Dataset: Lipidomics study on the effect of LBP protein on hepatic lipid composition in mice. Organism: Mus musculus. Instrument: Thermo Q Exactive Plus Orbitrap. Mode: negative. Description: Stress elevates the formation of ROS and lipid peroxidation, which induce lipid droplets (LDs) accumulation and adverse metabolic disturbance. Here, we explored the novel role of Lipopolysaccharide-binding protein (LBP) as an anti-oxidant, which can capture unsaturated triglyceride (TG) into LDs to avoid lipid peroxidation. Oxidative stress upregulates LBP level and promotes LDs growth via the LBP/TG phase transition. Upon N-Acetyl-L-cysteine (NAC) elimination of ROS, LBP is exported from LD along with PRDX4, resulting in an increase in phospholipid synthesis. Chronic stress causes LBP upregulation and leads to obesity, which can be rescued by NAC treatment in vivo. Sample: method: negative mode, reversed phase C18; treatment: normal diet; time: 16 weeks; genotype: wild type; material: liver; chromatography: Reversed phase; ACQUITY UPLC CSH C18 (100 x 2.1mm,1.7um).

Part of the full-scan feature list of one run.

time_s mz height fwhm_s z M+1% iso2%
1163 272.0941 4.5e4 85 - - -
1165 264.0283 2.2e5 185 - - -
1165 261.8906 1.7e5 133 - - -
1165 470.1252 4.3e4 71 - - -
1165 416.0426 3.9e4 10 - - -
1165 299.9586 3.8e4 27 - - -
1166 214.9982 1.3e5 150 - - -
1166 349.9427 4.7e4 52 - - -
1166 985.6311 4.5e4 14 - - -
1168 644.9565 8.3e4 65 - - -
1168 309.8928 7.8e4 130 - - -
1168 214.9520 5.5e4 30 - - -
1168 257.0548 4.1e4 8 - - -
1169 236.9274 5.4e4 167 - - -
1169 299.1843 4.7e4 228 - - -
1169 312.8686 3.9e4 46 - - -
1169 564.2388 3.9e4 16 - - -
1170 331.8828 1.9e5 142 - - -
1170 215.0237 6.0e4 106 - - -
1170 214.9881 4.9e4 46 - - -
1170 553.8358 4.6e4 73 - - -
1170 253.1062 3.9e4 60 - - -
1170 227.1633 3.9e4 53 - - -
1172 334.9536 4.6e4 67 - - -
1172 311.1666 4.6e4 135 - - -
1172 579.2384 3.7e4 31 - - -
1173 250.9798 1.3e5 192 - - -
1173 503.1370 1.0e5 122 - - -
1173 209.8319 9.7e4 124 - - -
1173 281.9481 8.8e4 130 - - -
1173 215.0672 5.9e4 30 - - -
1174 349.8441 4.4e4 72 - - -
1174 318.9350 3.9e4 44 - - -
1174 691.5327 3.9e4 11 - - -
1176 271.1897 7.2e4 218 - - -
1176 485.8146 4.6e4 124 - - -
1177 255.1946 4.9e4 253 - - -
1177 406.8147 4.5e4 161 - - -
1177 204.9786 4.3e4 139 - - -
1177 369.9044 4.3e4 22 - - -
1177 288.8994 3.9e4 16 - - -
1178 201.1477 5.2e4 18 - - -
1178 262.1359 4.5e4 58 - - -
1178 442.8526 4.4e4 33 - - -
1178 215.0273 4.3e4 7 - - -
1178 223.8989 4.1e4 51 - - -
1180 223.1322 4.2e4 26 - - -
1180 283.2258 3.7e4 27 - - -
1181 618.2181 5.0e4 53 - - -
1181 381.0627 3.8e4 67 - - -
1181 368.8873 3.8e4 22 - - -
1182 303.9111 5.0e4 116 - - -
1182 297.1686 4.1e4 104 - - -
1182 207.1008 3.8e4 14 - - -
1184 246.8526 4.1e4 7 - - -
1186 225.8955 3.1e5 175 - - -
1186 523.1946 4.2e4 74 - - -
1186 237.9521 3.9e4 34 - - -
1188 317.9633 9.3e4 160 - - -
1188 323.8511 5.9e4 98 - - -
1188 526.2151 5.8e4 135 - - -
1188 370.7625 3.9e4 12 - - -
1189 242.8204 5.4e4 122 - - -
1191 317.0797 9.7e4 69 - - -
1191 313.8224 5.8e4 108 - - -
1191 735.4509 4.8e4 85 - - -
1192 545.1840 4.2e4 64 - - -
1193 208.9529 9.9e4 77 - - -
1193 293.2103 5.0e4 90 - - -
1193 355.7032 4.9e4 75 - - -
1193 266.0194 3.9e4 50 - - -
1195 221.8869 1.7e5 120 - - -
1195 247.9810 1.2e5 195 - - -
1195 233.9286 9.2e4 191 - - -
1196 207.8350 2.9e5 122 - - -
1196 527.0653 4.1e4 27 - - -
1196 310.9033 3.9e4 46 - - -
1197 518.1828 4.7e4 101 - - -
1197 349.9427 4.6e4 41 - - -
1197 940.6267 4.5e4 8 - - -
1197 207.8681 4.1e4 86 - - -
1197 249.1477 4.0e4 101 - - -
1197 985.6307 3.8e4 28 - - -
1199 694.9528 6.2e4 68 - - -
1199 496.7513 5.5e4 66 - - -
1199 378.7948 5.4e4 72 - - -
1199 579.2384 4.1e4 52 - - -
1199 986.6320 3.9e4 12 - - -
1200 288.8566 6.1e4 90 - - -
1201 286.8596 7.1e4 64 - - -
1201 459.0788 5.4e4 80 - - -
1201 317.8305 4.5e4 24 - - -
1203 276.8307 5.1e4 18 - - -
1204 229.9187 3.2e5 142 - - -
1204 544.9629 5.6e4 98 - - -
1204 320.8365 5.6e4 49 - - -
1204 271.1534 4.2e4 69 - - -
1204 282.2500 4.2e4 33 - - -
1204 744.9495 4.0e4 43 - - -
1205 214.9923 5.6e4 54 - - -
1205 243.0856 4.2e4 33 - - -
1207 594.9601 6.6e4 64 - - -
1207 215.0662 5.8e4 18 - - -
1208 500.8235 1.2e5 56 - - -
1208 554.2099 6.8e4 82 - - -
1208 327.2520 4.7e4 8 - - -
1208 301.0387 4.3e4 72 - - -
1210 215.8666 2.5e5 135 - - -
1211 381.8234 1.0e5 124 - - -
1211 415.8337 6.5e4 20 - - -
1211 536.2439 4.9e4 141 - - -
1212 401.1201 1.3e5 262 - - -
1212 347.8466 7.0e4 49 - - -
1212 417.8308 4.3e4 61 - - -
1214 447.6382 1.2e5 46 - - -
1214 375.7112 1.2e5 18 - - -
1214 449.8105 6.7e4 119 - - -
1214 384.8942 6.4e4 104 - - -
1214 377.7081 5.5e4 33 - - -
1214 316.9069 5.0e4 20 - - -
1214 553.8359 4.2e4 24 - - -
1214 431.8537 4.0e4 84 - - -
1214 200.9383 3.7e4 36 - - -
1215 313.8636 2.2e5 162 - - -
1215 289.8884 8.9e4 116 - - -
1215 527.0653 4.1e4 5 - - -
1215 257.9372 4.1e4 71 - - -
1215 283.7763 3.8e4 14 - - -
1216 266.7625 8.0e4 198 - - -
1216 229.9354 5.8e4 86 - - -
1216 488.8250 5.1e4 45 - - -
1216 442.8527 5.1e4 12 - - -
1216 424.8309 4.4e4 18 - - -
1216 744.9495 3.9e4 9 - - -
1218 377.0832 2.2e5 29 1 15 30
1218 429.8570 1.2e5 58 - - -
1218 388.8235 7.3e4 68 - - -
1218 551.8084 4.6e4 15 - - -
1218 391.8941 4.2e4 49 - - -
1218 524.7972 4.1e4 38 - - -
1218 619.7962 3.8e4 12 - - -
1219 357.8755 2.6e5 76 1 15 40
1219 425.8625 2.0e5 22 1 17 44
1219 208.0633 1.9e5 23 - - -
1219 228.9010 7.1e4 37 - - -
1219 276.0504 5.6e4 19 - - -
1219 490.8208 5.5e4 8 - - -
1219 327.9533 5.2e4 73 - - -
1219 827.3862 5.1e4 37 1 64 -
1219 483.8208 4.8e4 28 - - -
1219 422.8338 4.8e4 58 - - -
1219 214.9886 4.7e4 11 - - -
1219 415.1066 4.1e4 98 - - -
1219 223.8988 4.0e4 32 - - -
1219 300.9002 3.9e4 12 - - -
1220 493.8497 1.9e5 16 1 20 37
1220 390.8673 1.5e5 121 1 31 -
1220 296.8882 1.4e5 60 - - -
1220 341.1066 1.2e5 27 - - -
1220 232.9296 1.1e5 133 - - -
1220 298.8852 1.1e5 38 - - -
1220 218.9815 7.6e4 20 - - -
1220 497.8441 7.4e4 39 - - -
1220 565.8309 6.7e4 25 - - -
1220 537.0940 6.3e4 45 - - -
1220 484.8309 6.3e4 25 - - -
1220 554.8364 6.1e4 26 - - -
1220 459.8816 5.4e4 12 - - -
1220 456.8104 5.3e4 19 - - -
1220 492.8181 5.2e4 24 - - -
1220 230.8980 4.5e4 51 - - -
1220 517.7972 4.4e4 8 - - -
1220 445.0706 4.4e4 29 - - -
1220 452.8819 4.3e4 22 - - -
1220 214.9489 4.2e4 8 - - -
1220 560.8053 3.9e4 9 - - -
1222 500.8492 1.5e5 16 - - -
1222 364.8753 1.4e5 14 - - -
1222 368.9054 1.4e5 35 - - -
1222 432.8624 1.4e5 16 - - -
1222 561.8375 1.2e5 19 - - -
1222 434.8596 1.0e5 16 - - -
1222 469.1070 8.0e4 50 - - -
1222 453.9382 7.6e4 35 - - -
1222 527.8684 7.1e4 12 - - -
1222 562.1458 5.8e4 8 - - -
1222 299.0000 4.9e4 104 - - -
1222 558.8081 4.7e4 12 - - -
1222 626.7951 4.7e4 8 - - -
1222 513.0572 3.8e4 15 - - -
1223 586.6856 2.4e5 18 - - -
1223 570.8343 9.4e4 18 - - -
1223 229.8724 8.7e4 26 - - -
1223 366.8723 7.6e4 20 - - -
1223 385.9504 5.5e4 119 - - -
1223 323.9071 5.2e4 53 - - -
1223 308.8677 5.2e4 27 - - -
1223 1092.2992 4.9e4 16 - - -
1223 1094.2967 4.5e4 35 - - -
1223 516.8227 3.8e4 10 - - -
1224 587.6869 1.8e5 19 - - -
1224 704.8107 1.1e5 18 - - -
1224 362.7341 1.1e5 14 - - -
1224 526.8516 1.0e5 14 - - -
1224 502.8465 1.0e5 17 - - -
1224 412.8496 1.0e5 59 - - -
1224 458.8644 9.6e4 11 - - -
1224 334.8953 8.8e4 14 - - -
1224 697.8114 8.1e4 15 - - -
1224 396.8485 6.1e4 14 - - -
1224 451.8652 6.0e4 14 - - -
1224 324.8665 5.0e4 11 - - -
1224 563.8343 4.9e4 21 - - -
1224 215.0639 4.9e4 14 - - -
1224 624.7996 4.6e4 9 - - -
1224 338.8908 4.1e4 8 - - -
1224 528.8278 4.1e4 7 - - -
1224 652.7992 3.8e4 14 - - -
1226 238.9299 3.3e5 27 - - -
1226 402.8824 3.2e5 20 - - -
1226 404.8793 1.7e5 18 - - -
1226 568.8371 1.6e5 17 - - -
1226 466.8391 1.3e5 22 - - -
1226 470.8695 1.3e5 8 - - -
1226 240.9269 1.1e5 23 - - -
1226 392.8537 1.0e5 15 - - -
1226 538.8567 9.4e4 22 - - -
1226 394.8504 8.3e4 16 - - -
1226 638.8216 8.3e4 15 - - -
1226 519.8525 8.0e4 18 - - -
1226 674.8299 8.0e4 12 - - -
1226 572.8693 7.1e4 19 - - -
1226 381.9562 6.7e4 19 - - -
1226 364.7307 6.7e4 10 - - -
1226 272.7961 6.1e4 10 - - -
1226 366.7295 6.0e4 11 - - -
1226 336.8922 6.0e4 14 - - -
1226 270.7989 5.9e4 10 - - -
1226 326.8634 5.3e4 7 - - -
1226 664.8253 5.3e4 14 - - -
1226 528.8490 5.1e4 17 - - -
1226 322.8911 4.9e4 11 - - -
1226 591.8339 3.7e4 7 - - -
1227 371.8984 2.7e5 75 - - -
1227 575.8606 2.1e5 26 - - -
1227 444.8881 2.0e5 27 - - -
1227 333.9359 1.6e5 29 - - -
1227 523.0858 1.2e5 23 - - -
1227 629.8249 1.0e5 15 - - -
1227 443.8627 8.2e4 29 - - -
1227 606.8435 7.8e4 22 - - -
1227 330.8651 7.6e4 25 - - -
1227 706.8091 7.3e4 16 - - -
1227 620.8056 7.2e4 19 - - -
1227 472.8665 7.1e4 18 - - -
1227 265.9489 7.0e4 35 - - -
1227 765.7982 7.0e4 18 - - -
1227 480.8365 6.7e4 27 - - -
1227 596.8371 6.2e4 15 - - -
1227 433.8968 5.8e4 14 - - -
1227 631.8216 5.1e4 10 - - -
1227 833.7839 5.0e4 12 - - -
1227 774.7944 4.7e4 10 - - -
1229 455.0990 2.7e5 18 - - -
1229 308.9140 2.2e5 23 - - -
1229 376.9009 2.0e5 19 - - -
1229 648.8502 1.7e5 22 - - -
1229 469.0183 1.4e5 26 - - -
1229 398.8523 1.4e5 25 - - -
1229 594.8393 1.3e5 14 - - -
1229 401.9230 1.3e5 25 - - -
1229 636.8245 1.2e5 18 - - -
1229 588.8208 9.1e4 34 - - -
1229 602.8142 9.1e4 25 - - -
1229 552.8184 7.3e4 17 - - -
1229 647.8556 6.3e4 22 - - -
1229 369.9042 5.7e4 26 - - -
1229 460.8618 5.3e4 16 - - -
1229 375.8755 5.0e4 18 - - -
1229 688.7933 4.5e4 19 - - -
1230 406.8777 1.2e5 12 - - -
1230 772.7972 8.3e4 34 - - -
1230 365.9096 5.7e4 25 - - -
1230 506.8590 3.8e4 11 - - -
1231 507.8726 3.1e5 23 - - -
1231 850.8142 2.4e5 19 - - -
1231 643.8475 2.1e5 16 - - -
1231 534.8260 1.4e5 23 - - -
1231 543.8707 1.4e5 18 - - -
1231 537.8982 1.2e5 25 - - -
1231 383.8780 5.1e4 22 - - -
1231 241.1790 4.0e4 7 - - -
1233 522.9113 2.0e5 19 - - -
1233 918.8018 1.8e5 19 - - -
1233 779.8218 1.5e5 17 - - -
1233 469.9108 1.5e5 27 - - -
1233 784.8261 1.3e5 19 - - -
1233 986.7879 1.1e5 18 - - -
1233 475.8834 1.0e5 31 - - -
1233 852.8146 9.7e4 20 - - -
1233 670.8014 9.4e4 21 - - -
1233 702.8077 8.3e4 11 - - -
1233 511.8496 7.0e4 23 - - -
1233 452.8450 6.7e4 40 - - -
1233 520.8323 6.1e4 33 - - -
1233 1138.7409 4.9e4 12 - - -
1233 292.9847 4.5e4 14 - - -
1233 940.7927 4.5e4 8 - - -
1234 711.8338 1.5e5 21 - - -
1234 605.8850 1.3e5 27 - - -
1234 301.5427 1.2e5 14 - - -
1234 719.8544 1.2e5 19 - - -
1234 809.8401 9.1e4 26 - - -
1234 679.8450 8.3e4 29 - - -
1234 840.7835 7.7e4 25 - - -
1234 564.9338 6.8e4 31 - - -
1234 902.8264 6.0e4 14 - - -
1234 951.7923 5.7e4 15 - - -
1235 673.8671 1.2e5 25 - - -
1235 690.8752 1.1e5 12 - - -
1235 1132.7925 1.1e5 12 - - -
1235 766.8518 9.8e4 20 - - -
1235 787.8420 8.8e4 22 - - -
1235 915.7943 8.2e4 21 - - -
1235 923.8171 6.3e4 18 - - -
1235 920.8012 5.8e4 15 - - -
1235 569.8454 5.5e4 21 - - -
1237 639.8530 3.0e5 30 - - -
1237 996.8186 2.8e5 15 - - -
1237 716.8377 1.9e5 23 - - -
1237 775.8273 1.6e5 26 - - -
1237 1012.7919 1.3e5 16 - - -
1237 843.8143 1.2e5 18 - - -
1237 1054.7758 1.1e5 14 - - -
1237 318.9501 1.1e5 27 - - -
1237 611.8582 1.0e5 29 - - -
1237 911.8033 9.8e4 14 - - -
1237 883.8069 8.2e4 16 - - -
1237 674.8576 7.4e4 22 - - -
1237 715.8426 7.2e4 12 - - -
1237 587.8401 6.6e4 37 - - -
1237 980.7740 6.5e4 19 - - -
1237 877.8264 6.5e4 20 - - -
1237 437.8910 6.0e4 23 - - -
1237 501.8594 5.7e4 18 - - -
1237 750.8379 5.2e4 11 - - -
1237 984.7814 4.5e4 12 - - -
1237 296.9486 4.2e4 8 - - -
1237 974.8185 4.2e4 10 - - -
1237 1044.7470 4.0e4 16 - - -
1237 223.0958 3.8e4 11 - - -
1237 613.8537 3.8e4 12 - - -
1238 802.8122 3.4e5 22 1 25 -
1238 707.8402 2.6e5 26 - - -
1238 634.8870 2.2e5 27 - - -
1238 1064.8058 1.8e5 14 - - -
1238 758.8623 1.1e5 12 - - -
1238 834.8405 8.2e4 12 - - -
1238 848.8080 8.1e4 33 - - -
1238 761.8375 7.6e4 19 - - -
1238 343.9925 7.4e4 29 - - -
1238 826.8514 7.3e4 16 - - -
1238 800.8445 7.2e4 7 - - -
1238 494.6144 7.1e4 33 - - -
1238 1074.7618 6.5e4 15 - - -
1238 865.8225 6.4e4 11 - - -
1238 823.8428 6.3e4 14 - - -
1238 741.8149 6.1e4 22 - - -
1238 379.9192 5.8e4 8 - - -
1238 500.9120 5.3e4 5 - - -
1238 214.9495 4.8e4 30 - - -
1238 832.8318 4.1e4 23 - - -
1240 798.8084 2.5e5 23 1 32 32
1240 730.8214 2.3e5 24 1 23 21
1240 866.7957 2.3e5 20 - - -
1240 594.8518 2.1e5 18 - - -
1240 702.8741 1.9e5 23 1 33 -
1240 1006.7748 1.3e5 15 - - -
1240 747.8326 1.2e5 20 1 37 -
1240 824.8052 1.1e5 23 - - -
1240 990.7998 1.1e5 22 1 57 -
1240 1002.7712 1.0e5 18 - - -
1240 815.8188 9.8e4 15 1 53 -
1240 738.7885 8.5e4 21 - - -
1240 847.8070 8.5e4 23 - - -
1240 698.8660 8.4e4 16 - - -
1240 538.8794 8.2e4 29 - - -
1240 892.7932 7.9e4 19 - - -
1240 896.8115 7.7e4 20 - - -
1240 496.9460 7.3e4 23 - - -
1240 531.8649 7.3e4 33 - - -
1240 744.8587 7.0e4 18 - - -
1240 360.9720 6.5e4 26 - - -
1240 255.1944 5.4e4 11 - - -
1241 317.9491 3.2e5 26 - - -
1241 876.8173 3.1e5 19 - - -
1241 566.9000 2.9e5 26 - - -
1241 944.8045 1.8e5 18 - - -
1241 662.8341 1.8e5 31 - - -
1241 934.7830 1.7e5 22 - - -
